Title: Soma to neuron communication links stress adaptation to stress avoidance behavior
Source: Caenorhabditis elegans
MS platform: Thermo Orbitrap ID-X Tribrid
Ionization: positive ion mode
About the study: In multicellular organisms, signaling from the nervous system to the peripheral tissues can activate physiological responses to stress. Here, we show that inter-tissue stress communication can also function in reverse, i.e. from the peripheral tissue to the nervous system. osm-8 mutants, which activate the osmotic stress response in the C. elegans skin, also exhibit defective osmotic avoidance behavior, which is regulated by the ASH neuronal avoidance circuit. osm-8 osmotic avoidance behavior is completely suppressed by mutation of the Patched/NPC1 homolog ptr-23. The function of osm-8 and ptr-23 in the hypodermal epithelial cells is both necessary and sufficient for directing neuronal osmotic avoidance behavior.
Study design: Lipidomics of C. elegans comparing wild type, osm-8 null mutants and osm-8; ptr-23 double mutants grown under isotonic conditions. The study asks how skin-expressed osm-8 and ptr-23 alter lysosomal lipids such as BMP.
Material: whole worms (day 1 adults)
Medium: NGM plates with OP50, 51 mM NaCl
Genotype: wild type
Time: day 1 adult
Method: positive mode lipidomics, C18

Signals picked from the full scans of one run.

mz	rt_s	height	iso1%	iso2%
520.3476	1233	3.0e5	-	-
849.6932	1233	2.7e5	-	-
990.9022	1235	2.8e5	-	-
838.7850	1236	2.2e6	72	19
666.6385	1236	7.3e5	-	-
913.7244	1236	3.7e5	-	-
811.6793	1238	5.1e5	33	-
837.6925	1238	3.1e5	72	-
734.7015	1239	1.4e6	51	-
1018.8785	1239	1.0e6	100	-
875.7100	1239	2.3e5	-	-
976.8308	1241	7.2e5	-	-
820.7894	1241	5.1e5	-	-
750.7331	1242	1.8e6	42	-
680.6546	1242	1.0e6	-	-
825.6947	1242	4.9e5	46	-
1004.9165	1242	1.9e5	-	-
720.7225	1244	9.5e5	65	-
748.7172	1244	8.9e5	-	-
804.8157	1244	8.2e5	-	-
791.8042	1244	6.4e5	-	-
851.7095	1244	4.1e5	-	-
766.7638	1246	5.6e5	-	-
697.6892	1246	3.0e5	-	-
1008.8933	1249	9.3e5	67	-
964.8318	1252	1.8e6	76	-
1020.8943	1252	1.1e6	76	-
834.7131	1252	7.7e5	-	-
860.7263	1252	5.6e5	-	-
615.4867	1252	1.9e5	-	-
694.6702	1253	7.0e5	59	-
839.7093	1253	5.4e5	68	-
549.4873	1253	2.5e5	-	-
736.7177	1255	6.2e5	-	-
996.8946	1256	2.1e6	76	-
900.8765	1256	1.3e6	-	-
881.8332	1256	1.1e6	34	-
895.8505	1256	9.0e5	37	-
858.8317	1256	7.5e5	-	-
853.7250	1256	5.0e5	-	-
708.6862	1258	1.5e6	-	-
778.7647	1258	4.3e5	-	-
1022.9072	1258	2.5e5	-	-
866.7279	1258	2.3e5	-	-
575.5028	1259	2.4e5	-	-
866.8038	1261	1.3e6	26	-
879.7404	1261	4.0e5	75	-
589.5187	1261	2.7e5	-	-
894.7602	1264	2.5e5	-	-
1010.9102	1267	9.8e5	64	-
909.8644	1267	8.4e5	29	-
1024.9256	1267	5.9e5	56	-
867.7406	1267	4.2e5	43	-
1023.9133	1267	2.9e5	-	-
908.8057	1267	2.2e5	-	-
881.7551	1268	3.3e5	-	-
839.7890	1270	1.8e6	39	-
907.7706	1273	3.9e5	78	-
896.8055	1273	2.5e5	-	-
1012.9257	1275	1.9e6	63	-
910.8218	1276	5.3e5	51	-
884.8052	1276	2.4e5	-	-
968.8636	1278	1.2e6	71	-
966.8472	1278	1.1e6	70	-
923.8814	1278	6.8e5	-	-
895.7718	1278	4.5e5	49	-
1038.9407	1278	3.2e5	51	-
937.8973	1279	8.3e5	-	-
872.8062	1281	1.3e6	70	-
886.8220	1281	1.1e6	69	-
980.8616	1281	7.4e5	98	-
916.7833	1281	4.7e5	60	-
846.7892	1281	2.3e5	-	-
898.8219	1282	6.4e5	74	-
924.8371	1282	2.6e5	61	-
848.8061	1284	9.0e5	67	-
1040.9566	1284	8.3e5	53	-
1026.9414	1284	7.6e5	75	-
912.8376	1284	6.2e5	56	-
935.8026	1284	3.7e5	-	-
835.7946	1284	2.8e5	-	-
834.7914	1284	2.5e5	-	-
822.7905	1284	2.0e5	-	-
867.8201	1285	2.3e6	34	7
982.8790	1285	9.8e5	74	-
938.9004	1285	2.9e5	-	-
994.8793	1287	9.3e5	84	-
951.9125	1287	7.9e5	34	-
924.8061	1287	2.5e5	-	-
266.2437	1287	2.3e5	-	-
881.8357	1288	1.9e6	32	8
860.8061	1288	1.6e6	56	-
836.8057	1288	1.2e6	71	-
965.9259	1288	5.7e5	-	-
923.8019	1288	2.7e5	-	-
984.9306	1288	2.6e5	65	-
900.8374	1290	2.5e6	61	-
914.8527	1290	2.2e6	64	-
958.9143	1290	1.6e6	78	-
848.7698	1290	4.7e5	-	-
921.8992	1290	3.2e5	-	-
628.4990	1290	3.0e5	-	-
502.3161	1290	2.6e5	-	-
589.5185	1290	2.5e5	-	-
746.5619	1290	1.9e5	44	-
850.8216	1291	2.4e6	56	16
972.9305	1291	1.7e6	68	-
764.5737	1291	7.2e5	-	-
926.8528	1291	6.4e5	43	-
1008.8933	1291	4.8e5	78	-
1054.9724	1291	3.9e5	102	-
940.8681	1291	3.0e5	88	-
688.5200	1291	2.6e5	45	-
1068.9872	1291	2.0e5	-	-
998.9459	1291	1.9e5	78	-
954.8832	1291	1.9e5	72	-
928.8683	1293	1.4e6	67	-
996.8946	1293	1.1e6	75	-
614.4834	1293	4.8e5	-	-
933.9002	1293	4.7e5	-	-
658.5096	1293	3.6e5	51	-
383.3306	1293	2.2e5	36	-
966.9317	1293	2.1e5	-	-
895.8508	1294	1.9e6	31	6
986.9462	1294	7.9e5	82	-
526.4310	1294	6.9e5	37	-
1010.9101	1294	5.0e5	74	-
577.5551	1294	3.9e5	-	-
556.4415	1294	3.9e5	39	-
438.3787	1294	3.9e5	-	-
937.8186	1294	3.4e5	58	-
424.3631	1294	2.7e5	-	-
932.9257	1294	2.1e5	-	-
1022.9096	1296	8.1e5	59	-
976.9549	1296	4.7e5	-	-
591.5706	1296	3.0e5	39	-
873.8267	1296	2.2e5	-	-
980.9441	1296	1.9e5	-	-
1056.9880	1297	9.8e5	74	-
934.9110	1297	8.0e5	82	-
540.4467	1297	4.1e5	28	-
951.8349	1297	3.6e5	61	-
452.3943	1297	2.9e5	27	-
998.9101	1299	2.2e6	76	-
944.8992	1299	1.1e6	59	-
942.8844	1299	8.4e5	72	-
1036.9255	1299	5.7e5	81	-
949.9334	1299	4.9e5	-	-
496.4205	1299	4.7e5	-	-
512.4153	1299	4.6e5	-	-
910.8698	1299	3.8e5	21	-
584.4729	1299	3.8e5	38	-
257.1681	1299	3.6e5	-	-
480.3956	1299	3.6e5	-	-
765.5771	1299	2.9e5	-	-
263.2691	1299	2.8e5	17	-
702.5357	1299	2.4e5	-	-
274.2739	1299	2.2e5	-	-
1018.9677	1300	2.4e6	63	28
1005.9596	1300	2.2e6	35	9
879.8564	1300	1.9e6	29	9
1024.9254	1300	5.3e5	89	-
1000.9619	1300	4.7e5	76	-
957.9011	1300	2.5e5	-	-
939.8343	1300	2.0e5	57	-
1012.9260	1302	1.0e6	66	-
1071.0039	1302	2.6e5	84	-
956.8997	1302	2.4e5	-	-
571.4607	1302	2.0e5	-	-
974.9459	1304	2.0e6	73	-
988.9615	1304	1.2e6	79	-
1038.9401	1304	4.2e5	70	-
468.3892	1304	3.6e5	-	-
965.8508	1304	3.1e5	60	-
909.8245	1304	3.1e5	-	-
605.5866	1304	2.3e5	-	-
1481.2695	1304	2.0e5	103	-
887.8426	1304	2.0e5	-	-
1044.9882	1305	2.3e6	76	31
923.8779	1305	9.6e5	35	-
482.4048	1305	6.3e5	-	-
1050.9413	1305	5.4e5	66	-
1053.9597	1305	2.1e5	-	-
615.4869	1305	1.9e5	-	-
977.9287	1307	2.1e6	-	-
1059.0041	1307	1.4e6	78	31
570.4572	1307	6.1e5	-	-
750.5578	1307	5.1e5	57	21
979.8659	1307	3.9e5	63	-
256.2633	1307	3.8e5	-	-
919.8872	1308	1.6e6	65	-
1026.9415	1308	8.0e5	68	-
464.3731	1308	4.9e5	-	-
600.4678	1308	3.8e5	-	-
963.9500	1308	3.6e5	33	-
1064.9570	1308	3.5e5	88	-
672.5255	1308	2.4e5	36	-
1495.2853	1308	2.3e5	81	79
1085.0208	1308	2.1e5	66	-
1014.9417	1310	2.4e6	79	-
946.9147	1310	5.8e5	58	-
1033.9894	1310	5.6e5	44	-
874.7855	1310	4.7e5	-	-
860.7698	1310	2.8e5	-	-
385.3462	1310	2.6e5	-	-
284.2946	1310	2.4e5	-	-
991.9442	1311	1.5e6	-	-
1263.1868	1311	1.2e6	94	43
1040.9570	1311	5.7e5	74	-
1048.0056	1311	4.2e5	35	11
1052.9554	1311	2.8e5	-	-
834.7545	1311	1.9e5	61	-
1054.9725	1313	3.6e5	78	-
960.9306	1314	2.5e5	-	-
993.8821	1314	2.4e5	59	-
1227.0952	1314	1.9e5	65	30
1073.0204	1316	5.6e5	80	34
1239.0981	1316	4.5e5	85	-
1028.9572	1317	1.8e6	78	-
1007.8973	1317	2.4e5	71	-
1253.1142	1319	5.4e5	92	40
1087.0359	1319	4.5e5	69	30
920.8998	1319	4.4e5	67	-
460.3630	1319	3.8e5	-	-
1042.9730	1320	1.3e6	82	-
1056.9883	1320	4.3e5	101	-
1267.1294	1320	3.2e5	101	58
1068.9888	1320	2.0e5	85	-
288.2531	1322	7.6e5	20	-
279.1589	1322	7.5e5	-	-
1331.2494	1322	3.7e5	96	-
1241.1126	1322	2.4e5	89	-
1006.9648	1323	4.0e5	-	-
934.9154	1325	2.0e5	-	-
1060.0076	1327	6.8e5	-	-
1101.0515	1327	2.0e5	-	-
1281.1454	1329	3.3e5	99	44
1044.9885	1330	1.9e6	76	-
1073.0203	1330	5.2e5	82	-
1071.0046	1330	2.9e5	100	-
948.9314	1331	2.3e5	66	-
1191.0831	1347	2.5e5	83	36
450.3574	1474	1.9e5	-	-
437.3452	1537	6.0e5	-	-
413.2659	1562	1.4e6	27	-
436.3417	1564	2.1e6	-	-
449.3370	1567	5.7e5	-	-
433.0042	1582	1.8e6	10	-
515.0072	1582	1.2e6	-	-
271.9727	1582	3.4e5	-	-
281.9519	1582	3.2e5	-	-
363.9548	1582	2.9e5	-	-
344.9843	1582	2.5e5	-	-
262.9813	1582	2.2e5	-	-
351.0012	1583	1.1e6	-	-
280.9540	1583	5.4e5	9	38
362.9571	1583	5.0e5	-	-
556.9953	1583	4.4e5	-	-
296.2079	1583	2.9e5	-	-
284.9721	1583	2.5e5	-	-
444.9599	1583	1.9e5	-	-
